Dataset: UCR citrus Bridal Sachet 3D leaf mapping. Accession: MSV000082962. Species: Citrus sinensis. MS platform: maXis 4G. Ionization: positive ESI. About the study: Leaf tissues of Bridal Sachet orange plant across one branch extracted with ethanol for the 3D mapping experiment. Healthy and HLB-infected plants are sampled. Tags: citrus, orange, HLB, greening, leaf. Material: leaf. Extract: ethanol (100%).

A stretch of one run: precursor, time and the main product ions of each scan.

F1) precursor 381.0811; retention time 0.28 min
peak_mz = [116.0679, 157.0407, 174.0360, 201.0172, 203.0483, 224.0401, 235.0817, 292.0458, 379.2047, 381.0811];
relInt = [4, 2, 2, 2, 1, 2, 3, 2, 2, 100];

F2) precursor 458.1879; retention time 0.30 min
peak_mz = [116.0671, 118.0850, 120.0614, 164.9839, 170.0307, 202.1140, 244.0530, 273.0768, 279.9980, 456.1103];
relInt = [100, 10, 11, 7, 8, 8, 7, 8, 8, 12];

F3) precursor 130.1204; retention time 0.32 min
peak_mz = [84.0365, 84.0771, 85.0624, 102.9756, 112.0798, 130.1203];
relInt = [11, 25, 5, 4, 5, 100];

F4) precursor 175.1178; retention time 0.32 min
peak_mz = [98.0277, 100.9440, 109.0210, 113.9625, 129.0180, 148.9826, 157.0067, 158.0933, 167.9807, 175.1161];
relInt = [6, 6, 7, 11, 31, 7, 7, 7, 7, 100];

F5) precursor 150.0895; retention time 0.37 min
peak_mz = [93.0663, 104.0537, 105.9566, 128.0154, 129.0082, 133.0324, 135.0657, 146.0271, 146.9621, 150.0899];
relInt = [7, 6, 4, 4, 7, 4, 9, 5, 5, 100];

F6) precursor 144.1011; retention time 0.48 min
peak_mz = [84.0718, 126.0887, 127.0380, 128.9667, 129.0489, 141.9550, 144.0992];
relInt = [10, 8, 13, 10, 10, 9, 100];

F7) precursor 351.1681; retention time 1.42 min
peak_mz = [105.0301, 134.0255, 147.0419, 151.0725, 163.0400, 175.1166, 177.0564, 249.0783, 349.0899, 351.1689];
relInt = [7, 3, 4, 3, 4, 11, 23, 6, 4, 100];

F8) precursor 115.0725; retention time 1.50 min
peak_mz = [97.0587, 115.0715];
relInt = [24, 100];

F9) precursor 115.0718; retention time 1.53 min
peak_mz = [97.0604, 115.0723];
relInt = [30, 100];

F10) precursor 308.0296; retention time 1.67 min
peak_mz = [174.9707, 177.0549, 183.1224, 199.0483, 254.8982, 261.0932, 285.0240, 288.9850, 289.0945, 305.9909];
relInt = [30, 100, 10, 13, 10, 16, 14, 11, 13, 14];

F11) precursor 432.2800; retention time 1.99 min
peak_mz = [89.0541, 133.0816, 177.1120, 224.9429, 328.2072, 340.0377, 355.0870, 415.2540, 416.2480, 432.2838];
relInt = [9, 12, 20, 9, 9, 8, 7, 97, 16, 100];

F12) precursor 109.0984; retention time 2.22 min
peak_mz = [87.0000, 96.0058, 107.0739, 109.0978];
relInt = [19, 6, 5, 100];

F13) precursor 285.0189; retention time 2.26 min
peak_mz = [108.0416, 136.9288, 156.0094, 157.0108, 209.0161, 241.9508, 262.0573, 263.0629];
relInt = [27, 3, 100, 12, 3, 5, 6, 4];

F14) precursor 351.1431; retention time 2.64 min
peak_mz = [126.9995, 236.0654, 247.0970, 247.1320, 248.1374, 261.0692, 265.1375, 271.1157, 288.1485, 351.1427];
relInt = [15, 8, 12, 59, 9, 9, 15, 7, 7, 100];

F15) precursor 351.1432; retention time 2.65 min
peak_mz = [126.9981, 229.1142, 247.1323, 265.1393, 266.1492, 271.0643, 272.0717, 318.0700, 321.1186, 351.1437];
relInt = [10, 5, 44, 14, 8, 17, 10, 8, 5, 100];

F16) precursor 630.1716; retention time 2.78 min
peak_mz = [153.0164, 177.0542, 303.0874, 304.0902, 377.0560, 431.1335, 449.1468, 465.1411, 476.1157, 630.1725];
relInt = [36, 15, 100, 18, 15, 11, 19, 23, 17, 38];

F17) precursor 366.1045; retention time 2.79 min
peak_mz = [153.0179, 177.0554, 207.0695, 237.0291, 254.0132, 259.0532, 303.0911, 325.0763, 334.0835, 343.0888];
relInt = [52, 25, 15, 13, 14, 13, 48, 67, 100, 75];

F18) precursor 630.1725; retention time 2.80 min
peak_mz = [129.0534, 153.0195, 177.0508, 303.0885, 304.0894, 377.0524, 449.1571, 465.1493, 476.1155, 630.1796];
relInt = [15, 17, 14, 100, 17, 17, 19, 16, 22, 44];

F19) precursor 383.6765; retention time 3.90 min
peak_mz = [130.0603, 155.0516, 183.0010, 304.1624, 313.1342, 340.0883, 368.6697, 374.6692, 375.1793, 383.6780];
relInt = [9, 12, 12, 9, 21, 11, 12, 14, 12, 100];

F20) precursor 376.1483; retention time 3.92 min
peak_mz = [130.0654, 170.0589, 199.0715, 247.0928, 248.9743, 269.0594, 284.1244, 345.1886, 360.6862, 376.1519];
relInt = [31, 14, 10, 10, 10, 10, 12, 10, 10, 100];

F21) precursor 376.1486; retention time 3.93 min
peak_mz = [123.0084, 130.0608, 131.0676, 192.0637, 238.0472, 312.0609, 316.6722, 332.2245, 374.1565, 376.1491];
relInt = [2, 12, 2, 2, 2, 2, 2, 2, 6, 100];

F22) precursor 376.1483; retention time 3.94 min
peak_mz = [130.0640, 131.0721, 140.0460, 148.0449, 242.0811, 337.9759, 346.1520, 362.1656, 368.1747, 376.1484];
relInt = [4, 4, 3, 3, 4, 5, 3, 3, 4, 100];

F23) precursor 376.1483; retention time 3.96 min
peak_mz = [87.0805, 264.0623, 288.0223, 291.9706, 321.9213, 343.6811, 344.2460, 357.1960, 374.1637, 376.1483];
relInt = [3, 3, 4, 4, 4, 4, 4, 3, 4, 100];

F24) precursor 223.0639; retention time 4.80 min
peak_mz = [130.9993, 149.0072, 167.0219, 183.0119, 198.1042, 207.0306, 208.1026, 209.0201, 213.9861, 218.9502];
relInt = [55, 50, 82, 57, 50, 100, 55, 73, 62, 52];

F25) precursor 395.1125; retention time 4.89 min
peak_mz = [238.0969, 327.9583, 331.9907, 345.3549, 363.0902, 365.0540, 373.1368, 380.0817, 380.1331, 395.1139];
relInt = [3, 3, 3, 3, 3, 5, 7, 10, 3, 100];

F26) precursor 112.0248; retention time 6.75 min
peak_mz = [99.0155, 110.0118, 110.0319, 112.0253];
relInt = [11, 14, 15, 100];

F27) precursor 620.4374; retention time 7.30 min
peak_mz = [89.0538, 121.0600, 133.0873, 165.0718, 233.2007, 277.2133, 581.3486, 603.4153, 617.3734, 620.4415];
relInt = [14, 15, 18, 11, 13, 17, 10, 36, 12, 100];

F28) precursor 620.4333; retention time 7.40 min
peak_mz = [89.0554, 121.0522, 133.0878, 147.1170, 221.1470, 233.1874, 277.2159, 428.8935, 603.4162, 620.4418];
relInt = [32, 12, 32, 11, 16, 32, 18, 11, 19, 100];

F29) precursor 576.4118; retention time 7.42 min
peak_mz = [89.0574, 121.0591, 133.0803, 149.0952, 177.1087, 233.1883, 524.3759, 559.3839, 560.3843, 576.4171];
relInt = [7, 6, 7, 5, 6, 10, 7, 27, 5, 100];

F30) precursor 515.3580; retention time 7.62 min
peak_mz = [89.0556, 133.0843, 221.1395, 233.1899, 277.1711, 277.2145, 321.2421, 359.2093, 403.2353, 515.3618];
relInt = [41, 37, 12, 39, 10, 22, 30, 11, 55, 100];

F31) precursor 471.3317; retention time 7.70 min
peak_mz = [121.0607, 133.0833, 134.0862, 177.1130, 226.2301, 233.1887, 277.2188, 321.2468, 359.2077, 365.2151];
relInt = [26, 63, 27, 27, 25, 100, 40, 28, 79, 34];

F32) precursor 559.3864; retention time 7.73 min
peak_mz = [89.0555, 133.0859, 165.0902, 177.1106, 191.1103, 233.1911, 234.1933, 277.2191, 447.2610, 559.3922];
relInt = [29, 40, 15, 20, 22, 33, 18, 45, 16, 100];

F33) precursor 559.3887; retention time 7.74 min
peak_mz = [121.0615, 131.0701, 133.0819, 147.0772, 177.1154, 221.1343, 277.2216, 297.1725, 447.2650, 559.3909];
relInt = [44, 20, 29, 27, 39, 23, 30, 20, 35, 100];

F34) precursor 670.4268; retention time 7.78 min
peak_mz = [87.0428, 155.0668, 202.0737, 227.1304, 391.1956, 419.2296, 435.2323, 597.3181, 667.4745, 670.4239];
relInt = [3, 2, 3, 3, 4, 3, 3, 3, 9, 100];

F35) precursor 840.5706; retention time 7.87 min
peak_mz = [89.0588, 133.0841, 145.0628, 165.0894, 175.1069, 221.1402, 233.1823, 277.2172, 823.5359, 840.5756];
relInt = [9, 19, 7, 9, 6, 6, 8, 16, 8, 100];

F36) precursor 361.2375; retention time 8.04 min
peak_mz = [121.0641, 177.0519, 210.1087, 219.1265, 293.0886, 315.1761, 323.6695, 341.1862, 347.9166, 361.2375];
relInt = [3, 2, 3, 3, 3, 3, 3, 3, 3, 100];

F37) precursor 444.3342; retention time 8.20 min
peak_mz = [89.0597, 133.0847, 209.1152, 233.1911, 277.2254, 315.1825, 316.1882, 427.3106, 428.3162, 444.3367];
relInt = [8, 10, 7, 9, 8, 33, 7, 100, 15, 62];

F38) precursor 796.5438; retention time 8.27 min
peak_mz = [89.0552, 121.0618, 133.0840, 149.0890, 233.1902, 259.2025, 277.2191, 779.5115, 780.5155, 796.5516];
relInt = [18, 12, 27, 10, 42, 15, 30, 12, 18, 100];

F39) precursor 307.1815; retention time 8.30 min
peak_mz = [119.0813, 131.0809, 146.1066, 147.0513, 161.1341, 162.1336, 202.9265, 305.1173, 305.1573, 307.1834];
relInt = [6, 9, 18, 14, 29, 12, 6, 7, 12, 100];

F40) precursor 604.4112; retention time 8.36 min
peak_mz = [121.0578, 133.0792, 134.0895, 191.1380, 233.1907, 278.2195, 309.2050, 421.4749, 525.0737, 604.4168];
relInt = [17, 24, 17, 23, 21, 18, 16, 16, 16, 100];

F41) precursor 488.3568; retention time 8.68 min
peak_mz = [89.0547, 133.0858, 165.0944, 233.1878, 277.2016, 278.2220, 359.2081, 471.3351, 472.3290, 488.3617];
relInt = [22, 13, 13, 15, 17, 15, 50, 96, 17, 100];

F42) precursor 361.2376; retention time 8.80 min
peak_mz = [121.0885, 214.8695, 226.9509, 250.9283, 250.9738, 263.8892, 284.1422, 300.9120, 305.9166, 358.9977];
relInt = [71, 50, 82, 89, 61, 43, 89, 39, 71, 100];

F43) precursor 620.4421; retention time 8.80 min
peak_mz = [122.0648, 133.0841, 165.0870, 177.1105, 233.1884, 234.1933, 277.2150, 603.4120, 604.4070, 620.4426];
relInt = [4, 6, 4, 6, 7, 4, 8, 14, 8, 100];

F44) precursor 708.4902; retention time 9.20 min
peak_mz = [89.0563, 133.0851, 165.0894, 177.1126, 233.1884, 234.1997, 277.2175, 691.4576, 692.4631, 708.4945];
relInt = [11, 27, 6, 5, 18, 4, 16, 12, 7, 100];

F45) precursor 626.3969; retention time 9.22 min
peak_mz = [171.0623, 183.1029, 201.0954, 211.1405, 232.0926, 250.8789, 271.1454, 375.2036, 623.4379, 626.3967];
relInt = [5, 4, 3, 3, 5, 3, 4, 4, 4, 100];

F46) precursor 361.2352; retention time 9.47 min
peak_mz = [140.0649, 146.0557, 249.1115, 303.8846, 314.8565, 361.2379];
relInt = [9, 8, 4, 9, 7, 100];

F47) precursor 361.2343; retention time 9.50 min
peak_mz = [200.9216, 292.9163, 349.1214, 357.2387, 359.2370, 361.2376];
relInt = [8, 8, 12, 14, 6, 100];

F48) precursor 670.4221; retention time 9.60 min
peak_mz = [155.0624, 186.0865, 199.0928, 261.8548, 287.1792, 435.2284, 597.3162, 650.4268, 667.4679, 670.4224];
relInt = [4, 3, 4, 3, 3, 4, 4, 3, 2, 100];

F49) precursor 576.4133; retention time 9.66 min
peak_mz = [89.0574, 133.0843, 165.0928, 177.1084, 233.1892, 277.2170, 447.2567, 559.3874, 560.3858, 576.4153];
relInt = [6, 10, 4, 3, 6, 6, 3, 34, 5, 100];

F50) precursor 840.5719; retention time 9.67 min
peak_mz = [87.0421, 89.0563, 133.0819, 177.1102, 233.1900, 277.2165, 279.2235, 798.0143, 824.5748, 840.5759];
relInt = [12, 18, 28, 12, 58, 21, 14, 14, 10, 100];

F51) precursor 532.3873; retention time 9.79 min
peak_mz = [89.0567, 133.0820, 165.0924, 233.1893, 277.2174, 278.2194, 403.2334, 515.3605, 516.3638, 532.3884];
relInt = [7, 7, 7, 7, 9, 5, 8, 51, 9, 100];

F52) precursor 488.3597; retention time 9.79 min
peak_mz = [89.0558, 121.0623, 133.0828, 209.1114, 233.1881, 277.2169, 359.2099, 471.3320, 472.3377, 488.3622];
relInt = [27, 24, 24, 9, 14, 19, 18, 100, 17, 75];

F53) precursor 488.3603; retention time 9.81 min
peak_mz = [89.0548, 133.0834, 165.0916, 221.1384, 233.1914, 277.2188, 359.2080, 471.3348, 472.3372, 488.3625];
relInt = [10, 7, 11, 4, 9, 16, 23, 68, 16, 100];

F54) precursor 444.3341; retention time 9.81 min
peak_mz = [89.0561, 121.0624, 133.0850, 233.1895, 277.2181, 315.1803, 427.3105, 428.3139, 429.3108, 444.3370];
relInt = [36, 58, 58, 40, 18, 80, 100, 16, 21, 59];

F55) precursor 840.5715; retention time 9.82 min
peak_mz = [89.0571, 91.0771, 121.0611, 133.0865, 147.0753, 233.1867, 277.2115, 441.2693, 824.5589, 840.5688];
relInt = [13, 11, 13, 15, 11, 16, 15, 10, 14, 100];

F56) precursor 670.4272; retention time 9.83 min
peak_mz = [111.0425, 155.0720, 199.0929, 215.0875, 347.1718, 419.2217, 557.2999, 597.3417, 667.4832, 670.4267];
relInt = [4, 3, 4, 6, 8, 4, 3, 4, 6, 100];

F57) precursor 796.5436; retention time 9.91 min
peak_mz = [89.0602, 119.0885, 135.0809, 149.1304, 177.1210, 233.1886, 397.2399, 779.5408, 780.5120, 796.5477];
relInt = [9, 6, 11, 5, 5, 18, 6, 8, 6, 100];

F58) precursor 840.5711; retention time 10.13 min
peak_mz = [89.0545, 133.0859, 147.0811, 175.1030, 209.1186, 233.1897, 277.2195, 595.3525, 823.5500, 840.5750];
relInt = [8, 14, 12, 7, 13, 36, 14, 8, 11, 100];

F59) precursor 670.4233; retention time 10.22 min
peak_mz = [89.0578, 155.0659, 171.0629, 216.0935, 287.1484, 331.1765, 419.2264, 667.1200, 667.4538, 670.4194];
relInt = [6, 10, 7, 7, 4, 8, 4, 5, 4, 100];

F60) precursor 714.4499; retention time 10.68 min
peak_mz = [127.0345, 199.0954, 233.1910, 287.1505, 376.2047, 479.2451, 595.7563, 641.3522, 710.4919, 714.4510];
relInt = [5, 7, 4, 4, 4, 4, 4, 6, 8, 100];

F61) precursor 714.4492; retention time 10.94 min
peak_mz = [215.0945, 233.1845, 271.1526, 287.1514, 331.1705, 463.2511, 479.2455, 710.5039, 711.4946, 714.4490];
relInt = [3, 3, 3, 3, 5, 3, 3, 4, 5, 100];

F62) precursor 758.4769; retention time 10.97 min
peak_mz = [89.0592, 232.0830, 259.1149, 271.1513, 435.2193, 507.2757, 738.4614, 754.5217, 755.5176, 758.4755];
relInt = [7, 4, 4, 4, 6, 7, 3, 14, 9, 100];

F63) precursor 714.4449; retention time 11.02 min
peak_mz = [171.0621, 199.0956, 215.0893, 243.1137, 347.1600, 641.3441, 710.5057, 711.5233, 711.6010, 714.4493];
relInt = [5, 6, 5, 4, 3, 9, 5, 5, 5, 100];

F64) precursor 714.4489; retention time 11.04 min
peak_mz = [216.1023, 232.0951, 234.1949, 243.1195, 271.1590, 296.1967, 391.1964, 641.3398, 710.4800, 714.4478];
relInt = [3, 3, 4, 3, 3, 3, 3, 3, 3, 100];

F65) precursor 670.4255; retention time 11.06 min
peak_mz = [127.0348, 215.0884, 331.1703, 347.1834, 391.1960, 435.2166, 511.2893, 667.4104, 667.4872, 670.4221];
relInt = [4, 3, 3, 4, 3, 6, 3, 3, 5, 100];

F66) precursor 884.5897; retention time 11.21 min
peak_mz = [131.0700, 133.0761, 165.0789, 177.1177, 209.1153, 233.1870, 277.2164, 716.6437, 867.5667, 884.5938];
relInt = [14, 16, 8, 6, 6, 15, 20, 6, 8, 100];

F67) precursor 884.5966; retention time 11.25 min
peak_mz = [89.0564, 133.0839, 135.1167, 233.1981, 234.1800, 277.2103, 278.2141, 801.4421, 819.4423, 884.5969];
relInt = [18, 36, 13, 12, 11, 9, 12, 8, 8, 100];

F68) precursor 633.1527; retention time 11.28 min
peak_mz = [95.0430, 184.8884, 224.0719, 225.0393, 285.0118, 300.0612, 357.0737, 372.0947, 373.1026, 633.1479];
relInt = [15, 18, 23, 30, 26, 15, 20, 16, 19, 100];

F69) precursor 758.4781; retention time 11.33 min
peak_mz = [171.0580, 233.1892, 303.1425, 347.1646, 375.1955, 420.2373, 435.2215, 754.5338, 755.5225, 758.4758];
relInt = [4, 3, 3, 3, 4, 3, 3, 4, 7, 100];

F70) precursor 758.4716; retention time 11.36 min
peak_mz = [89.0567, 155.0650, 171.0658, 177.1193, 507.2853, 508.2918, 685.3724, 754.5220, 755.5303, 758.4724];
relInt = [3, 3, 3, 3, 3, 4, 6, 4, 4, 100];

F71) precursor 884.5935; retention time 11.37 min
peak_mz = [87.0402, 89.0551, 113.0622, 133.0840, 147.0813, 149.0915, 233.1900, 234.1859, 277.2217, 884.5901];
relInt = [14, 15, 10, 25, 13, 15, 41, 15, 20, 100];

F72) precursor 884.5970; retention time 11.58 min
peak_mz = [89.0657, 116.0588, 148.0796, 163.1075, 209.1144, 233.1908, 277.2185, 522.9118, 867.5759, 884.5920];
relInt = [6, 6, 5, 5, 9, 7, 9, 5, 12, 100];

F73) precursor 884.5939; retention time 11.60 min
peak_mz = [89.0575, 133.0836, 165.0929, 175.1017, 193.1272, 233.1917, 234.2020, 277.2168, 867.5580, 884.5969];
relInt = [14, 14, 8, 11, 9, 23, 10, 8, 9, 100];

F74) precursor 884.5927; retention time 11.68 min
peak_mz = [89.0554, 121.0588, 133.0836, 149.0929, 233.1872, 277.2177, 303.2309, 713.4515, 867.5594, 884.5951];
relInt = [36, 11, 32, 10, 15, 12, 10, 17, 21, 100];

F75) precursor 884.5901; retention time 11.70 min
peak_mz = [89.0549, 131.0679, 133.0802, 233.1941, 234.1907, 277.2171, 278.0633, 713.4451, 714.4434, 884.6018];
relInt = [11, 18, 21, 21, 18, 30, 14, 12, 16, 100];

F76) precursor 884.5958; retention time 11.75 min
peak_mz = [89.0568, 133.0843, 150.1133, 165.0893, 233.1892, 277.2166, 507.2613, 713.4435, 867.5667, 884.5927];
relInt = [14, 24, 10, 23, 23, 31, 9, 16, 10, 100];

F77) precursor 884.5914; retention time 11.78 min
peak_mz = [89.0546, 121.0653, 131.0679, 133.0822, 177.1053, 233.1904, 277.2179, 713.4595, 715.4539, 884.5884];
relInt = [11, 9, 9, 9, 8, 24, 17, 30, 9, 100];

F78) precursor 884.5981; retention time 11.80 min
peak_mz = [89.0563, 121.0635, 133.0932, 169.0995, 233.1895, 713.4380, 713.4719, 714.4554, 868.6057, 884.6016];
relInt = [10, 8, 9, 8, 25, 11, 12, 14, 9, 100];

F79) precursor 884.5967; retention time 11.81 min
peak_mz = [89.0570, 121.0590, 133.0829, 177.1133, 233.1946, 277.2126, 713.4337, 714.4474, 868.5706, 884.5948];
relInt = [12, 8, 10, 11, 13, 8, 7, 8, 7, 100];

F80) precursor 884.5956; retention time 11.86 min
peak_mz = [133.0818, 165.0978, 233.1919, 234.2320, 277.2215, 321.2432, 713.4524, 714.4653, 867.5729, 884.5992];
relInt = [24, 8, 15, 5, 17, 5, 12, 6, 15, 100];

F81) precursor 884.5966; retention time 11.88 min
peak_mz = [87.0404, 89.0555, 133.0872, 159.1148, 233.1915, 277.2154, 303.1402, 713.4488, 882.6408, 884.5953];
relInt = [9, 12, 15, 8, 27, 15, 7, 15, 8, 100];

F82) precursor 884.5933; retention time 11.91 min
peak_mz = [87.0392, 89.0573, 133.0824, 233.1930, 277.2155, 713.4490, 714.4420, 867.5646, 882.6196, 884.5997];
relInt = [27, 33, 43, 25, 37, 18, 9, 12, 41, 100];

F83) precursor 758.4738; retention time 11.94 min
peak_mz = [127.0341, 139.0735, 233.1881, 243.1197, 419.2241, 686.3861, 754.5180, 755.4502, 755.5396, 758.4766];
relInt = [3, 3, 3, 3, 5, 3, 4, 4, 6, 100];

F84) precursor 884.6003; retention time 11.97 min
peak_mz = [89.0563, 133.0863, 175.0970, 177.1103, 184.8898, 233.1904, 277.2125, 713.4461, 867.5656, 884.5930];
relInt = [27, 12, 10, 15, 12, 21, 15, 31, 13, 100];

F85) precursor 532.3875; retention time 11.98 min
peak_mz = [89.0558, 121.0631, 133.0843, 165.0898, 233.1903, 277.2184, 403.2360, 515.3612, 516.3666, 532.3883];
relInt = [5, 3, 8, 3, 7, 8, 8, 43, 8, 100];

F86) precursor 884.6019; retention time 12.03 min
peak_mz = [89.0555, 133.0836, 177.1124, 233.1876, 234.1912, 277.2141, 377.3089, 713.4622, 868.5886, 884.5999];
relInt = [43, 15, 18, 20, 11, 20, 10, 22, 12, 100];

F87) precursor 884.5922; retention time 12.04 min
peak_mz = [89.0563, 121.0619, 133.0835, 233.1905, 277.2033, 713.4579, 714.4384, 867.5713, 868.5704, 884.5950];
relInt = [14, 8, 21, 42, 8, 27, 8, 9, 8, 100];

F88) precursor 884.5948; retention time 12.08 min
peak_mz = [89.0557, 177.1105, 233.1898, 271.1551, 277.2204, 321.2457, 713.4467, 714.4578, 882.6035, 884.5906];
relInt = [10, 11, 17, 6, 9, 6, 12, 7, 7, 100];

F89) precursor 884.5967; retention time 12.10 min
peak_mz = [89.0560, 121.0664, 133.0855, 147.0795, 209.1201, 233.1929, 277.2173, 713.4541, 882.6175, 884.5959];
relInt = [13, 12, 17, 8, 6, 22, 14, 28, 9, 100];

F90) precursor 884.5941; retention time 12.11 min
peak_mz = [133.0812, 165.0861, 233.1862, 277.2221, 278.2220, 713.4400, 714.4433, 714.4967, 882.6279, 884.5963];
relInt = [10, 7, 21, 21, 6, 13, 19, 6, 7, 100];

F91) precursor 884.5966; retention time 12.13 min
peak_mz = [89.0555, 121.0612, 133.0861, 233.1918, 234.1884, 259.0938, 277.2167, 713.4467, 714.4507, 884.5977];
relInt = [13, 10, 23, 25, 7, 8, 13, 34, 14, 100];

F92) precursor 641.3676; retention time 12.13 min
peak_mz = [118.0774, 187.0255, 265.9658, 299.1057, 447.7859, 582.5733, 617.1995, 639.2979, 639.3628, 641.3708];
relInt = [8, 7, 12, 6, 5, 5, 7, 5, 30, 100];

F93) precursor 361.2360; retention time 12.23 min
peak_mz = [218.0381, 226.9505, 249.1070, 250.1201, 306.2083, 312.9467, 324.8050, 359.2259, 361.2379];
relInt = [3, 3, 7, 5, 4, 4, 3, 6, 100];

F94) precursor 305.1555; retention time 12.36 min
peak_mz = [113.0592, 168.9833, 221.0293, 300.7779, 303.1522, 305.1552];
relInt = [8, 5, 7, 4, 21, 100];

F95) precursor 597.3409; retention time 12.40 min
peak_mz = [85.0963, 89.0562, 202.9180, 315.1457, 376.8226, 384.1836, 446.7439, 507.2951, 595.3456, 597.3442];
relInt = [4, 4, 4, 4, 3, 4, 4, 3, 18, 100];

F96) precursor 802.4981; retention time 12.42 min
peak_mz = [271.1480, 277.2193, 287.1475, 331.1685, 507.2806, 669.4122, 729.3979, 798.5486, 799.5417, 802.5000];
relInt = [5, 4, 5, 4, 4, 4, 5, 12, 7, 100];

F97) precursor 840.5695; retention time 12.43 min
peak_mz = [89.0533, 133.0848, 165.0934, 177.1064, 233.1896, 277.2175, 278.2212, 669.4150, 670.4205, 840.5662];
relInt = [19, 19, 11, 9, 21, 32, 7, 19, 16, 100];

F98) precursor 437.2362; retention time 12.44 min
peak_mz = [80.9440, 180.1171, 184.8915, 395.2258, 434.2581, 434.3186, 434.7596, 435.1789, 435.2558, 437.2404];
relInt = [13, 12, 11, 8, 12, 5, 20, 7, 9, 100];

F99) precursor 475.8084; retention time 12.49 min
peak_mz = [89.0575, 133.0826, 277.9289, 408.7588, 411.2274, 459.2901, 464.8167, 467.2855, 467.7890, 475.8136];
relInt = [41, 52, 38, 57, 100, 46, 54, 55, 88, 54];

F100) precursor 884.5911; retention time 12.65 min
peak_mz = [89.0542, 133.0842, 149.0965, 165.0870, 233.1879, 277.2156, 713.4468, 714.4353, 868.5582, 884.5942];
relInt = [16, 13, 9, 15, 14, 20, 43, 11, 8, 100];
